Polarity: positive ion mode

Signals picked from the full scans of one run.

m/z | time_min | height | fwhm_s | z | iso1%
164.019 | 4.14 | 1.4e2 | 3 | 1 | 11
141.958 | 4.14 | 1.2e2 | 40 | - | -
235.625 | 4.19 | 4.8e2 | 2 | - | -
237.186 | 4.19 | 1.8e2 | 3 | - | -
235.963 | 4.19 | 1.4e2 | 4 | - | -
595.152 | 4.19 | 7.3e3 | 4 | 1 | 52
235.545 | 4.19 | 3.1e2 | 3 | - | -
433.103 | 4.20 | 1.4e3 | 3 | 1 | 28
623.111 | 4.20 | 6.5e2 | 3 | 2 | 59
1245.236 | 4.20 | 6.3e2 | 2 | 1 | 60
697.085 | 4.20 | 3.6e2 | 5 | - | -
489.027 | 4.20 | 2.2e2 | 5 | - | -
699.078 | 4.20 | 1.9e2 | 4 | 1 | 42
649.078 | 4.20 | 1.2e2 | 3 | 1 | 44
1083.181 | 4.20 | 1.1e2 | 3 | 1 | 56
287.049 | 4.20 | 1.1e2 | 4 | - | -
617.143 | 4.21 | 2.3e2 | 3 | 1 | 31
633.115 | 4.21 | 1.3e2 | 3 | 1 | 39
449.101 | 4.25 | 2.3e2 | 3 | - | -
251.088 | 4.26 | 1.1e2 | 2 | - | -
625.170 | 4.28 | 4.1e2 | 3 | 1 | 32
741.217 | 4.30 | 1.8e2 | 4 | 1 | 48
510.171 | 4.31 | 2.4e2 | 3 | 1 | 29
158.960 | 4.36 | 1.6e2 | 134 | 1 | 11
206.078 | 4.41 | 1.8e2 | 3 | 1 | 15
223.104 | 4.41 | 1.2e2 | 4 | - | -
382.126 | 4.41 | 3.0e3 | 2 | - | -
383.136 | 4.41 | 1.1e3 | 3 | 1 | 40
160.042 | 4.41 | 2.1e2 | 3 | - | -
365.109 | 4.41 | 1.9e2 | 3 | - | -
233.087 | 4.41 | 1.5e2 | 2 | - | -
510.171 | 4.42 | 1.6e2 | 4 | 1 | 23
186.967 | 4.46 | 1.1e2 | 6 | - | -
534.993 | 4.47 | 1.1e2 | 3 | - | -
160.073 | 4.47 | 1.9e2 | 3 | - | -
528.053 | 4.54 | 1.9e2 | 5 | - | -
923.138 | 4.54 | 1.2e2 | 3 | 1 | 69
579.144 | 4.55 | 9.0e3 | 2 | - | -
580.165 | 4.55 | 5.0e3 | 3 | 1 | 32
434.109 | 4.55 | 1.8e3 | 4 | 1 | 25
530.052 | 4.55 | 8.0e2 | 4 | 1 | 30
1213.245 | 4.55 | 7.2e2 | 3 | 1 | 66
676.111 | 4.55 | 6.6e2 | 4 | 1 | 34
1067.190 | 4.55 | 4.7e2 | 3 | 1 | 48
1792.410 | 4.55 | 3.8e2 | 2 | 1 | 99
1179.307 | 4.55 | 3.2e2 | 3 | 1 | 56
601.147 | 4.55 | 3.1e2 | 3 | 1 | 29
571.079 | 4.55 | 3.1e2 | 4 | 1 | 30
681.090 | 4.55 | 2.9e2 | 4 | 1 | 42
617.118 | 4.55 | 2.6e2 | 3 | - | -
717.136 | 4.55 | 2.5e2 | 4 | 1 | 36
287.050 | 4.55 | 2.3e2 | 3 | - | -
674.107 | 4.55 | 2.1e2 | 4 | 1 | 38
1211.243 | 4.55 | 1.8e2 | 3 | - | -
918.122 | 4.55 | 1.7e2 | 3 | 1 | 64
1064.175 | 4.55 | 1.7e2 | 3 | 1 | 94
632.076 | 4.55 | 1.4e2 | 4 | 1 | 54
725.226 | 4.55 | 1.3e2 | 2 | - | -
707.046 | 4.56 | 1.1e2 | 4 | - | -
694.116 | 4.57 | 1.6e2 | 6 | 1 | 41
346.994 | 4.72 | 4.2e2 | 3 | 1 | 18
111.016 | 4.74 | 2.3e2 | 5 | - | -
355.111 | 4.74 | 1.9e2 | 3 | - | -
563.066 | 4.74 | 1.1e2 | 4 | - | -
903.138 | 4.82 | 1.4e2 | 3 | - | -
231.972 | 4.83 | 3.2e2 | 5 | - | -
737.077 | 4.84 | 1.4e3 | 3 | 1 | 35
394.036 | 4.84 | 6.4e2 | 4 | - | -
340.072 | 4.84 | 6.0e2 | 4 | - | -
208.066 | 4.84 | 5.5e2 | 4 | 1 | 18
225.071 | 4.84 | 5.1e2 | 3 | 1 | 11
438.025 | 4.84 | 4.3e2 | 4 | 1 | 22
1077.155 | 4.84 | 4.0e2 | 2 | 1 | 54
353.010 | 4.84 | 3.6e2 | 4 | - | -
319.021 | 4.84 | 2.8e2 | 3 | - | -
396.032 | 4.84 | 2.5e2 | 4 | - | -
735.078 | 4.84 | 2.5e2 | 3 | 1 | 53
341.077 | 4.84 | 2.4e2 | 3 | - | -
363.062 | 4.84 | 2.4e2 | 3 | - | -
175.036 | 4.84 | 2.2e2 | 3 | - | -
395.028 | 4.84 | 2.2e2 | 4 | - | -
379.035 | 4.84 | 1.8e2 | 2 | - | -
703.139 | 4.84 | 1.7e2 | 3 | - | -
355.007 | 4.84 | 1.6e2 | 5 | - | -
741.072 | 4.84 | 1.5e2 | 3 | - | -
399.001 | 4.84 | 1.4e2 | 4 | - | -
436.018 | 4.84 | 1.4e2 | 3 | - | -
647.124 | 4.84 | 1.4e2 | 2 | - | -
1075.158 | 4.84 | 1.2e2 | 3 | 1 | 60
358.105 | 4.84 | 1.1e2 | 4 | - | -
415.968 | 4.84 | 1.1e2 | 5 | - | -
398.015 | 4.84 | 1.1e2 | 5 | - | -
339.064 | 4.85 | 2.0e2 | 4 | - | -
233.966 | 4.85 | 1.4e2 | 5 | - | -
182.186 | 4.90 | 3.4e2 | 3 | - | -
207.057 | 4.91 | 1.3e3 | 4 | - | -
396.998 | 4.91 | 9.6e2 | 4 | 1 | 20
737.078 | 4.91 | 7.4e2 | 3 | 1 | 36
363.063 | 4.91 | 1.8e2 | 3 | - | -
436.008 | 4.91 | 1.7e2 | 4 | 1 | 32
435.020 | 4.91 | 1.6e2 | 3 | - | -
395.004 | 4.91 | 1.5e2 | 3 | - | -
730.070 | 4.91 | 1.2e2 | 2 | 1 | 47
531.018 | 4.91 | 1.1e2 | 3 | - | -
574.026 | 4.93 | 5.9e2 | 3 | 1 | 26
350.108 | 4.94 | 1.2e3 | 3 | 1 | 26
160.040 | 4.94 | 3.6e2 | 3 | 1 | 11
178.029 | 4.95 | 9.9e2 | 4 | - | -
114.033 | 4.95 | 7.5e2 | 3 | 1 | 11
279.955 | 4.95 | 4.1e2 | 3 | - | -
205.988 | 4.95 | 2.4e2 | 3 | 2 | 21
179.036 | 4.95 | 1.5e2 | 3 | - | -
161.950 | 4.95 | 1.5e2 | 4 | - | -
180.030 | 4.95 | 1.5e2 | 4 | - | -
119.052 | 4.95 | 1.3e2 | 3 | - | -
200.015 | 4.95 | 1.3e2 | 4 | 1 | 13
456.984 | 4.95 | 1.1e2 | 3 | - | -
117.959 | 5.24 | 1.8e2 | 540 | 1 | 11
186.970 | 5.49 | 1.1e2 | 4 | - | -
688.236 | 5.63 | 2.7e2 | 4 | - | -
202.121 | 5.63 | 1.1e2 | 4 | - | -
665.270 | 5.67 | 1.3e2 | 3 | 1 | 37
688.235 | 5.73 | 1.7e2 | 4 | 1 | 40
192.048 | 5.82 | 2.8e2 | 3 | - | -
358.132 | 5.87 | 1.1e2 | 3 | - | -
635.266 | 5.92 | 2.6e2 | 3 | 1 | 40
115.963 | 5.96 | 3.7e2 | 610 | - | -
355.110 | 5.97 | 3.9e2 | 4 | 1 | 25
586.078 | 5.97 | 1.1e2 | 4 | 1 | 35
325.102 | 5.98 | 3.5e2 | 4 | 1 | 23
337.101 | 5.98 | 2.2e2 | 3 | 1 | 26
545.051 | 5.98 | 1.7e2 | 4 | 1 | 30
342.258 | 6.24 | 2.2e2 | 3 | 1 | 23
545.214 | 6.41 | 1.6e2 | 3 | 1 | 19
184.984 | 6.56 | 1.6e2 | 442 | - | -
140.950 | 6.95 | 1.2e2 | 106 | - | -
112.014 | 7.01 | 1.4e2 | 6 | - | -
163.036 | 7.09 | 3.2e2 | 4 | 1 | 14
600.287 | 7.17 | 1.6e2 | 5 | 1 | 39
220.166 | 7.47 | 2.4e2 | 5 | - | -
277.234 | 7.47 | 1.4e2 | 4 | 1 | 22
221.172 | 7.47 | 1.2e2 | 5 | - | -
220.079 | 7.53 | 1.2e2 | 5 | - | -
480.224 | 8.17 | 2.6e2 | 12 | - | -
477.220 | 8.19 | 1.9e3 | 12 | 1 | 36
138.978 | 8.21 | 1.4e2 | 301 | - | -
234.094 | 8.31 | 2.2e2 | 11 | - | -
112.014 | 9.00 | 2.1e2 | 7 | - | -
177.052 | 9.01 | 1.4e2 | 17 | 1 | 13
288.284 | 9.26 | 2.0e2 | 23 | 1 | 22
209.186 | 9.72 | 2.1e2 | 27 | 1 | 18
191.177 | 10.02 | 1.4e2 | 26 | 1 | 20
337.229 | 10.04 | 1.9e2 | 26 | 1 | 23
353.261 | 10.05 | 1.1e2 | 23 | - | -
253.212 | 10.07 | 2.6e2 | 23 | - | -
367.139 | 10.07 | 1.3e2 | 30 | 2 | 39
138.980 | 10.44 | 1.1e2 | 6 | - | -
140.987 | 10.46 | 1.2e2 | 5 | - | -
147.932 | 10.53 | 1.1e2 | 64 | - | -
138.979 | 10.79 | 1.4e2 | 236 | - | -
100.011 | 11.03 | 1.3e2 | 545 | - | -
478.288 | 11.19 | 1.2e2 | 21 | - | -
520.335 | 11.21 | 2.0e2 | 20 | - | -
397.376 | 11.53 | 1.1e2 | 4 | - | -
397.379 | 11.64 | 1.4e2 | 76 | - | -
496.335 | 11.90 | 2.1e2 | 29 | 1 | 30
243.882 | 12.02 | 1.2e2 | 122 | 1 | 17
100.506 | 12.09 | 5.0e2 | 557 | - | -
112.015 | 12.24 | 2.1e2 | 54 | - | -
503.166 | 12.41 | 1.6e2 | 36 | - | -
335.254 | 12.44 | 3.4e2 | 38 | - | -
447.247 | 12.45 | 1.8e2 | 37 | - | -
147.933 | 12.48 | 1.2e2 | 122 | - | -
111.017 | 12.59 | 4.8e2 | 68 | - | -
149.022 | 12.64 | 2.0e2 | 28 | - | -
243.884 | 12.74 | 1.1e2 | 20 | 1 | 20
429.235 | 12.80 | 1.1e2 | 23 | - | -
182.961 | 12.90 | 1.2e2 | 151 | - | -
353.264 | 13.20 | 2.0e2 | 15 | - | -
243.882 | 13.33 | 1.2e2 | 63 | - | -
353.266 | 13.40 | 1.5e2 | 7 | 1 | 32
639.278 | 13.54 | 1.5e2 | 36 | - | -
243.883 | 13.79 | 1.3e2 | 53 | - | -
280.257 | 14.00 | 2.0e2 | 7 | 1 | 22
279.228 | 14.07 | 2.5e2 | 14 | - | -
355.281 | 14.16 | 1.4e2 | 15 | 1 | 30
600.412 | 14.17 | 4.0e2 | 9 | 1 | 43
383.255 | 14.17 | 1.6e2 | 5 | - | -
633.411 | 14.18 | 4.3e2 | 13 | 1 | 45
617.415 | 14.18 | 3.6e2 | 11 | 1 | 39
616.407 | 14.19 | 3.8e2 | 12 | - | -
615.402 | 14.20 | 2.9e2 | 12 | - | -
383.252 | 14.21 | 1.6e2 | 4 | 1 | 34
599.406 | 14.22 | 3.7e2 | 12 | - | -
581.396 | 14.23 | 1.2e2 | 10 | 1 | 37
317.208 | 14.23 | 1.1e2 | 13 | - | -
778.534 | 14.33 | 1.2e2 | 30 | - | -
257.264 | 14.53 | 1.3e2 | 13 | - | -
449.262 | 14.54 | 2.4e2 | 76 | - | -
337.269 | 14.56 | 6.3e2 | 76 | 1 | 27
